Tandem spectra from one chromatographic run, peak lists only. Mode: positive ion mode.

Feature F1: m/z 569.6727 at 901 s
- top: 313.170
- high: 371.145
- mid: 255.113	271.136	314.189	553.278	312.222	547.680	550.442	551.324
- low: 523.387	547.131	395.272	372.152

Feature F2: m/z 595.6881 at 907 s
- top: 313.153
- high: 255.151
- mid: 314.200	271.162
- low: 213.094	579.434	272.120	537.248	551.343	317.204

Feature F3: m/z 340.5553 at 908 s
- top: 102.116	228.244
- high: 242.256	200.179	116.143	214.215	172.216	256.179	284.234	270.260	130.148
- mid: 187.158	191.174	298.211

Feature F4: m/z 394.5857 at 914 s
- top: 134.117
- high: 323.239	322.263
- mid: 135.095	324.228	282.194
- low: 308.283	148.147	252.111	283.185	295.141	115.083

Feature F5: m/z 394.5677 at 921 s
- top: 134.103	323.249
- high: 322.232
- mid: 268.160	269.155	324.255	336.242	282.187	135.130
- low: 252.150	267.143	210.063	283.160	253.086

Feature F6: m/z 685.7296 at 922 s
- top: 683.290	680.374	662.397
- high: 667.366	640.256	515.327	511.334	681.495	639.252	617.181	642.334	641.435	464.366	679.662

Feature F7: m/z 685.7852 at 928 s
- top: 429.243	640.196	661.711	601.336	387.096
- high: 407.491	349.038	613.420	683.427	626.741	558.240	365.147	388.054	611.264

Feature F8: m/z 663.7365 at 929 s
- top: 607.328	551.278
- high: 608.281	552.279
- mid: 495.246	609.278	553.279
- low: 496.275

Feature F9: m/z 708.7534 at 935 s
- top: 663.394
- high: 664.326	607.326
- mid: 608.324
- low: 665.332	662.879	551.322

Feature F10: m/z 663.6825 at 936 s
- top: 607.305	551.286
- high: 608.269	552.278
- mid: 495.234	609.315	549.252	661.399	496.283
- low: 550.305	553.241	543.324

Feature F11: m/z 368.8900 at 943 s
- top: 324.343	312.338
- mid: 313.270	325.352	350.142	256.159	144.155	239.022	138.991	351.117	270.210	331.210
- low: 236.991	268.164

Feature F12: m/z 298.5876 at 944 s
- top: 279.955	180.110	279.221
- high: 213.056	226.171	280.150	274.117	271.199	252.941	289.053
- mid: 277.209	219.178	255.897	268.291

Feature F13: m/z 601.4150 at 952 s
- top: 349.189	599.442
- mid: 415.307	350.136	459.331	557.318	583.149	416.207	552.897	584.199	371.280	531.410
- low: 544.071	585.235

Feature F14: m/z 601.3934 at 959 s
- top: 599.426
- high: 415.143	349.150
- mid: 582.420	319.200	543.364	584.349	555.300	583.243	459.348	531.315	544.246	557.236	583.483

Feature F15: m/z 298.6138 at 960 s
- top: 180.001	280.108	254.055
- high: 157.084	254.988	278.982	281.228	284.897	276.928	252.998	264.178	125.120	269.209	271.272

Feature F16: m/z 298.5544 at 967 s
- top: 280.102	279.796
- high: 178.022	279.285
- mid: 180.023	234.992	256.928	111.116	163.209	281.123	180.208	242.272	152.022	100.048

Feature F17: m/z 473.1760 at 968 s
- top: 471.366
- high: 361.160	417.200	427.306	429.244
- mid: 315.150	455.239	418.250	305.090	454.295	456.335	339.261	453.248	463.349

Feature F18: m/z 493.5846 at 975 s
- top: 381.221
- high: 382.200
- mid: 269.090
- low: 270.193	383.247

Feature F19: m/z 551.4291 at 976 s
- top: 299.363	533.093	535.155	532.582	534.269	535.393	335.181	493.165	534.428	469.196	511.144	423.231	465.334
- high: 549.510

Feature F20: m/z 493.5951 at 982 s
- top: 381.255
- mid: 382.294	447.249	449.345	269.020	475.307	270.299	477.251	446.374
- low: 478.483	383.267	445.402	364.341	430.183

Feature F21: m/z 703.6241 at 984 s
- top: 569.289	419.175
- high: 420.136	570.263
- mid: 263.086	701.375	684.259	577.255	570.519	285.056	391.115	551.341	350.166	571.385

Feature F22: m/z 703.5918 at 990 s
- top: 569.319	701.325
- high: 701.636	419.219	630.202	503.171
- mid: 685.543	531.293	577.227	665.425	570.355	350.081	222.868	655.457

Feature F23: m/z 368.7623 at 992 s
- top: 324.296
- mid: 325.309	331.178
- low: 344.308	311.068	349.246	259.123	214.116	142.897	200.084	274.053	268.152	243.204	274.991

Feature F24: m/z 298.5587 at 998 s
- top: 279.853	280.280
- high: 255.200	221.053	213.267	269.177	102.087	180.079	184.053	164.053	114.085	253.087	113.116	263.240

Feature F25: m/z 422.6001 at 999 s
- top: 336.230
- high: 337.238
- mid: 134.127	377.252	350.233	148.130	195.102	322.217	351.203	338.230	296.267
- low: 378.239	323.237	239.082

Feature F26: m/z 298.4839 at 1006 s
- top: 280.116	279.310	253.143
- high: 179.939	100.025	270.991	234.051
- mid: 240.178	200.952	160.995	181.897	269.241	254.147	219.834

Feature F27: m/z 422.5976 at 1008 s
- top: 336.250
- high: 337.245
- mid: 377.217	195.084	351.243	148.087	350.282	134.126	322.274	364.300	378.215	321.103
- low: 323.170	352.301

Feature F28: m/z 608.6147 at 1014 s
- top: 355.022	547.370	519.410
- high: 590.465	563.275	472.831	247.053
- mid: 463.194	551.221	351.188	311.207	546.766	269.013	565.272

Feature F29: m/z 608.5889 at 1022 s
- top: 355.014
- high: 547.329	591.391	589.391	606.369
- mid: 495.108	463.317	564.349	590.264	551.390	591.806	563.228	284.932	283.242

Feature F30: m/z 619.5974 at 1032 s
- top: 603.307	437.246	601.406	499.326	617.387
- high: 602.364	539.292	573.359	489.299	527.570	574.394	559.333	575.257	364.178

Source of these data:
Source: Fungi
Mass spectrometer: amaZon X
Preparation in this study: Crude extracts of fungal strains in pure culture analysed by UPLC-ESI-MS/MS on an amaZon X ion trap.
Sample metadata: method: UPLC-ESI-MS/MS, amaZon X; material: crude extract of pure fungal culture; setting: root endosphere isolate
Project: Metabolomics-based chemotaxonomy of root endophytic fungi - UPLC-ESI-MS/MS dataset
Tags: Endophytes, Fungi
